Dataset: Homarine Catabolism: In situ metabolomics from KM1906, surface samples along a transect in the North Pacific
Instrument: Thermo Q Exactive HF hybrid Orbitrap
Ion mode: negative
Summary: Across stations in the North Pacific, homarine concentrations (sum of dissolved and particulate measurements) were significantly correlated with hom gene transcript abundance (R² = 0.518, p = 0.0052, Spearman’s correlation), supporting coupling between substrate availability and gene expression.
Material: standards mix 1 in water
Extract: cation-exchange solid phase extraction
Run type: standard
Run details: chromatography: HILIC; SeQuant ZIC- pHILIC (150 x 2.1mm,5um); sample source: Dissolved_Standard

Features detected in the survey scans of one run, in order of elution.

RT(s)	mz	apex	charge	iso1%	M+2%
468	379.979	1.4e5	-	-	-
468	63.961	5.9e4	-	-	-
469	255.982	1.3e5	-	-	-
469	301.042	1.1e5	-	-	-
469	213.013	1.1e5	-	-	-
469	124.047	4.8e4	-	-	-
470	135.970	7.3e4	-	-	-
470	227.960	6.8e4	-	-	-
471	303.998	6.8e4	-	-	-
471	284.268	5.9e4	-	-	-
471	279.060	2.9e5	-	-	-
471	323.983	1.2e5	-	-	-
471	99.925	5.9e4	-	-	-
471	211.067	5.1e4	-	-	-
472	297.071	2.2e5	-	-	-
472	93.017	4.3e4	-	-	-
473	190.009	2.6e5	-	-	-
473	212.018	1.6e5	-	-	-
473	61.002	1.4e5	-	-	-
473	337.907	7.5e4	-	-	-
473	317.079	6.9e4	-	-	-
474	295.974	8.2e4	-	-	-
475	211.912	2.5e5	-	-	-
475	345.965	6.6e4	-	-	-
475	122.071	4.4e4	-	-	-
478	146.024	8.1e4	-	-	-
478	163.062	6.3e4	-	-	-
480	107.035	2.1e5	-	-	-
480	176.032	6.0e4	-	-	-
481	103.998	2.4e5	-	-	-
481	104.034	9.9e4	-	-	-
481	293.176	8.1e4	-	-	-
481	250.037	5.8e4	-	-	-
482	136.040	2.3e5	-	-	-
482	249.970	7.2e4	-	-	-
482	114.933	6.4e4	-	-	-
482	212.235	1.9e5	-	-	-
482	273.993	8.3e4	-	-	-
483	208.020	1.5e5	-	-	-
483	168.050	7.4e4	-	-	-
483	341.993	4.6e4	-	-	-
484	107.043	8.4e4	-	-	-
484	272.019	6.5e4	-	-	-
486	231.023	1.4e5	-	-	-
487	168.027	2.4e5	-	-	-
487	397.989	1.0e5	-	-	-
487	315.081	1.0e5	-	-	-
487	154.050	6.0e4	-	-	-
488	154.087	7.0e4	-	-	-
488	96.969	6.0e4	-	-	-
489	124.048	4.8e4	-	-	-
491	84.044	1.0e5	-	-	-
491	135.970	7.6e4	-	-	-
491	230.028	6.6e4	-	-	-
492	212.241	1.3e5	-	-	-
493	284.268	6.1e4	-	-	-
494	171.067	9.1e4	-	-	-
495	91.029	2.9e5	-	-	-
495	65.013	2.0e5	-	-	-
495	68.013	1.8e5	-	-	-
495	145.051	1.7e5	-	-	-
495	136.051	1.4e5	-	-	-
495	82.029	1.2e5	-	-	-
495	111.055	1.1e5	-	-	-
495	130.040	1.0e5	-	-	-
495	163.062	9.8e4	-	-	-
495	150.067	9.5e4	-	-	-
495	121.051	9.5e4	-	-	-
495	118.040	9.4e4	-	-	-
495	110.035	9.3e4	-	-	-
495	81.045	8.5e4	-	-	-
495	459.328	7.2e4	-	-	-
495	189.077	6.2e4	-	-	-
495	146.097	5.9e4	-	-	-
495	112.985	5.0e4	-	-	-
495	124.026	4.5e4	-	-	-
496	159.067	8.2e4	-	-	-
496	164.035	7.4e4	-	-	-
496	206.163	5.6e4	-	-	-
496	99.925	5.0e4	-	-	-
497	300.905	1.2e5	-	-	-
499	212.133	1.4e5	-	-	-
500	473.283	6.7e4	-	-	-
500	157.011	6.0e4	-	-	-
500	146.072	4.5e4	-	-	-
501	264.109	2.0e5	-	-	-
501	88.003	3.9e4	-	-	-
502	131.035	1.1e5	-	-	-
502	227.034	9.1e4	-	-	-
502	150.067	9.0e4	-	-	-
502	222.915	7.4e4	-	-	-
502	129.055	6.9e4	-	-	-
502	188.093	6.4e4	-	-	-
502	114.935	5.8e4	-	-	-
502	114.019	4.9e4	-	-	-
503	134.035	1.0e5	-	-	-
503	68.013	9.4e4	-	-	-
504	146.965	8.3e4	-	-	-
504	184.967	6.0e4	-	-	-
505	177.033	2.5e5	-	-	-
505	216.922	9.9e4	-	-	-
505	61.027	6.4e4	-	-	-
506	211.912	2.0e5	-	-	-
506	184.938	6.9e4	-	-	-
507	313.931	1.0e5	-	-	-
507	294.904	9.3e4	-	-	-
507	80.916	6.3e4	-	-	-
508	336.899	9.8e4	-	-	-
508	311.902	5.7e4	-	-	-
508	298.914	4.7e4	-	-	-
509	206.047	1.3e5	-	-	-
509	204.913	7.1e4	-	-	-
509	322.887	6.5e4	-	-	-
509	143.045	5.3e4	-	-	-
509	192.045	1.3e5	-	-	-
509	256.915	5.7e4	-	-	-
510	215.082	7.9e4	-	-	-
511	169.098	8.1e4	-	-	-
511	114.933	7.7e4	-	-	-
511	99.925	4.5e4	-	-	-
512	167.057	1.0e5	-	-	-
512	272.019	5.6e4	-	-	-
513	234.932	2.2e5	-	-	-
513	228.932	2.1e5	-	-	-
513	195.939	7.2e4	-	-	-
514	61.036	8.3e4	-	-	-
515	63.961	6.3e4	-	-	-
515	196.937	5.2e4	-	-	-
516	123.960	4.0e4	-	-	-
517	92.024	2.9e5	-	-	-
517	65.013	2.3e5	-	-	-
517	82.029	2.2e5	-	-	-
517	82.040	1.9e5	-	-	-
517	68.013	1.8e5	-	-	-
517	65.997	1.5e5	-	-	-
517	86.024	1.5e5	-	-	-
517	110.035	1.2e5	-	-	-
517	81.045	1.1e5	-	-	-
517	111.055	9.8e4	-	-	-
517	99.019	9.4e4	-	-	-
517	173.083	8.8e4	-	-	-
517	337.907	7.7e4	-	-	-
517	115.003	4.8e4	-	-	-
518	129.055	4.1e4	-	-	-
519	137.035	5.8e4	-	-	-
519	123.901	5.2e4	-	-	-
520	176.929	7.5e4	-	-	-
520	78.966	7.3e4	-	-	-
522	135.970	6.5e4	-	-	-
523	170.996	8.4e4	-	-	-
523	206.163	6.9e4	-	-	-
523	168.064	6.7e4	-	-	-
523	250.037	6.6e4	-	-	-
523	290.037	6.0e4	-	-	-
523	222.915	5.9e4	-	-	-
523	151.039	5.4e4	-	-	-
523	169.098	5.3e4	-	-	-
524	120.056	2.5e5	-	-	-
524	105.045	2.4e5	-	-	-
524	131.036	2.4e5	-	-	-
524	171.067	2.1e5	-	-	-
524	163.062	2.0e5	-	-	-
524	118.040	2.0e5	-	-	-
524	130.040	2.0e5	-	-	-
524	134.035	1.9e5	-	-	-
524	124.051	1.7e5	-	-	-
524	150.067	1.7e5	-	-	-
524	148.051	1.6e5	-	-	-
524	123.055	1.6e5	-	-	-
524	121.051	1.4e5	-	-	-
524	133.051	1.4e5	-	-	-
524	159.067	1.3e5	-	-	-
524	147.067	1.1e5	-	-	-
524	129.074	7.9e4	-	-	-
524	211.067	6.6e4	-	-	-
524	188.093	6.6e4	-	-	-
525	164.035	6.7e4	-	-	-
526	129.055	6.8e4	-	-	-
526	279.133	5.8e4	-	-	-
526	332.885	5.7e4	-	-	-
527	249.970	6.0e4	-	-	-
528	212.018	1.2e5	-	-	-
528	346.001	1.2e5	-	-	-
528	234.921	9.3e4	-	-	-
528	117.018	7.4e4	-	-	-
529	61.001	3.0e5	-	-	-
529	135.035	8.1e4	-	-	-
529	215.083	5.9e4	-	-	-
529	252.047	5.2e4	-	-	-
529	96.008	4.7e4	-	-	-
529	87.008	4.7e4	-	-	-
530	115.075	2.6e5	-	-	-
530	115.039	8.5e4	-	-	-
530	340.001	1.1e5	-	-	-
530	61.036	8.0e4	-	-	-
531	274.029	1.7e5	-	-	-
531	166.957	1.4e5	-	-	-
531	170.996	6.5e4	-	-	-
531	204.913	5.9e4	-	-	-
532	184.967	6.9e4	-	-	-
532	227.058	6.3e4	-	-	-
532	122.071	5.1e4	-	-	-
532	91.980	4.5e4	-	-	-
533	310.903	2.7e5	1	22	-
533	292.892	1.4e5	-	-	-
533	239.140	8.7e4	-	-	-
533	298.914	6.0e4	-	-	-
533	63.961	5.8e4	-	-	-
534	188.939	2.4e5	-	-	-
534	96.969	6.1e4	-	-	-
534	272.019	5.5e4	-	-	-
535	294.904	6.9e4	-	-	-
536	284.268	6.5e4	-	-	-
536	192.911	5.0e4	-	-	-
537	90.970	2.5e5	-	-	-
537	233.924	1.3e5	-	-	-
537	61.027	6.9e4	-	-	-
538	258.921	7.4e4	-	-	-
539	123.901	4.8e4	-	-	-
540	107.035	2.7e5	-	-	-
540	155.946	1.8e5	-	-	-
540	156.954	1.5e5	-	-	-
540	174.962	9.7e4	-	-	-
540	159.066	5.2e4	-	-	-
541	156.943	1.7e5	-	-	-
541	117.018	8.2e4	-	-	-
542	222.915	9.7e4	-	-	-
542	146.024	6.7e4	-	-	-
543	61.001	2.5e5	-	-	-
543	195.906	1.4e5	-	-	-
543	221.154	7.0e4	-	-	-
543	168.050	5.6e4	-	-	-
544	134.972	2.0e5	-	-	-
545	122.967	2.1e5	-	-	-
545	212.017	1.2e5	-	-	-
546	227.057	5.8e4	-	-	-
546	312.012	5.5e4	-	-	-
547	272.884	1.1e5	-	-	-
548	135.035	8.9e4	-	-	-
549	293.176	7.4e4	-	-	-
549	337.907	7.2e4	-	-	-
549	171.139	6.6e4	-	-	-
550	473.283	6.8e4	-	-	-
551	128.034	2.0e5	-	-	-
551	377.071	1.2e5	-	-	-
551	511.044	9.7e4	-	-	-
551	421.061	5.7e4	-	-	-
551	337.079	2.9e5	-	-	-
551	91.029	2.8e5	-	-	-
551	235.953	2.2e5	-	-	-
551	120.056	1.4e5	-	-	-
551	123.055	1.3e5	-	-	-
551	171.067	1.2e5	-	-	-
551	157.051	9.9e4	-	-	-
551	159.066	8.5e4	-	-	-
551	146.053	6.2e4	-	-	-
551	173.083	5.6e4	-	-	-
552	83.024	2.9e5	-	-	-
552	145.051	1.8e5	-	-	-
552	631.200	1.1e5	-	-	-
552	653.183	8.4e4	-	-	-
552	489.062	7.9e4	-	-	-
552	107.024	6.4e4	-	-	-
552	88.003	5.9e4	-	-	-
552	95.024	5.5e4	-	-	-
552	526.185	4.6e4	-	-	-
553	68.013	1.6e5	-	-	-
553	117.928	1.6e5	-	-	-
553	82.029	1.5e5	-	-	-
553	92.024	1.2e5	-	-	-
553	275.104	1.1e5	-	-	-
553	131.035	1.0e5	-	-	-
553	86.024	9.7e4	-	-	-
553	467.080	9.6e4	-	-	-
553	136.051	9.6e4	-	-	-
553	98.024	8.3e4	-	-	-
553	222.915	6.2e4	-	-	-
553	211.067	4.8e4	-	-	-
554	61.036	7.4e4	-	-	-
554	111.019	7.3e4	-	-	-
554	124.056	5.3e4	-	-	-
555	354.032	1.2e5	-	-	-
555	587.237	1.1e5	-	-	-
555	609.218	9.4e4	-	-	-
555	164.071	8.1e4	-	-	-
556	117.018	5.7e4	-	-	-
557	203.052	4.9e4	-	-	-
559	518.152	1.2e5	-	-	-
559	364.890	9.3e4	-	-	-
560	181.070	2.2e5	-	-	-
560	212.235	2.0e5	-	-	-
560	373.055	8.0e4	-	-	-
561	134.894	2.8e5	-	-	-
561	209.934	1.4e5	-	-	-
561	133.051	9.3e4	-	-	-
561	150.066	9.2e4	-	-	-
561	61.970	7.3e4	-	-	-
561	130.956	6.3e4	-	-	-
561	135.970	5.6e4	-	-	-
561	157.051	5.2e4	-	-	-
562	288.909	2.0e5	-	-	-
562	212.240	1.5e5	-	-	-
562	170.833	1.5e5	-	-	-
562	168.836	1.2e5	-	-	-
562	240.023	6.7e4	-	-	-
562	249.970	6.4e4	-	-	-
562	405.105	6.3e4	-	-	-
562	94.924	5.9e4	-	-	-
562	98.023	5.1e4	-	-	-
562	174.828	4.5e4	-	-	-
563	238.025	1.5e5	-	-	-
563	260.007	8.2e4	-	-	-
563	92.927	8.1e4	-	-	-
563	383.123	8.0e4	-	-	-
564	361.075	3.0e5	-	-	-
564	242.041	1.5e5	-	-	-
564	287.912	1.1e5	-	-	-
564	211.931	6.5e4	-	-	-
564	246.057	5.7e4	-	-	-
565	245.068	2.6e5	-	-	-
565	204.088	5.1e4	-	-	-
566	172.830	8.6e4	-	-	-
566	308.013	8.0e4	-	-	-
566	95.024	7.2e4	-	-	-
566	91.980	4.4e4	-	-	-
567	223.086	1.2e5	-	-	-
567	136.891	1.1e5	-	-	-
567	145.097	6.9e4	-	-	-
567	157.011	6.4e4	-	-	-
567	267.050	6.3e4	-	-	-
568	390.165	1.5e5	-	-	-
568	247.065	8.8e4	-	-	-
568	120.056	8.7e4	-	-	-
568	239.140	7.0e4	-	-	-
568	93.017	6.7e4	-	-	-
568	188.106	5.3e4	-	-	-
568	355.048	5.0e4	-	-	-
568	459.328	4.6e4	-	-	-
569	98.966	1.7e5	-	-	-
569	362.076	4.5e4	-	-	-
570	124.058	5.3e4	-	-	-
571	171.067	1.5e5	-	-	-
571	105.045	1.3e5	-	-	-
571	397.207	1.2e5	-	-	-
571	383.056	6.9e4	-	-	-
571	82.040	6.8e4	-	-	-
572	146.024	4.9e4	-	-	-
572	98.024	5.7e4	-	-	-
573	135.029	7.5e4	-	-	-
574	315.056	1.1e5	-	-	-
575	249.084	1.8e5	-	-	-
575	300.905	8.0e4	-	-	-
575	167.057	7.4e4	-	-	-
576	90.970	2.7e5	-	-	-
576	121.029	2.1e5	-	-	-
576	234.932	1.6e5	-	-	-
576	206.046	7.5e4	-	-	-
576	322.887	7.0e4	-	-	-
576	151.039	6.9e4	-	-	-
576	184.937	6.5e4	-	-	-
577	65.013	2.4e5	-	-	-
577	134.972	2.1e5	-	-	-
577	228.932	2.1e5	-	-	-
577	92.024	2.0e5	-	-	-
577	148.051	1.9e5	-	-	-
577	136.051	1.8e5	-	-	-
577	82.029	1.5e5	-	-	-
577	131.035	1.5e5	-	-	-
577	134.035	1.4e5	-	-	-
577	121.051	1.4e5	-	-	-
577	157.051	1.4e5	-	-	-
577	123.055	1.2e5	-	-	-
577	150.066	1.2e5	-	-	-
577	107.024	9.4e4	-	-	-
577	163.062	9.3e4	-	-	-
577	124.059	5.7e4	-	-	-
577	115.003	5.0e4	-	-	-
578	156.954	1.8e5	-	-	-
578	81.045	1.1e5	-	-	-
578	216.921	7.1e4	-	-	-
579	292.892	1.1e5	-	-	-
579	171.139	8.1e4	-	-	-
580	188.939	2.2e5	-	-	-
580	212.019	1.4e5	-	-	-
580	212.134	1.3e5	-	-	-
580	227.035	1.2e5	-	-	-
580	272.884	1.2e5	-	-	-
580	61.027	6.6e4	-	-	-
580	96.008	5.1e4	-	-	-
581	222.915	1.1e5	-	-	-
581	68.024	7.7e4	-	-	-
582	310.902	2.2e5	-	-	-
582	473.283	6.7e4	-	-	-
582	153.017	7.9e4	-	-	-
583	212.235	2.0e5	-	-	-
583	351.007	1.0e5	-	-	-
584	289.033	1.4e5	-	-	-
584	115.039	8.4e4	-	-	-
585	115.075	2.8e5	-	-	-
585	181.061	2.8e5	-	-	-
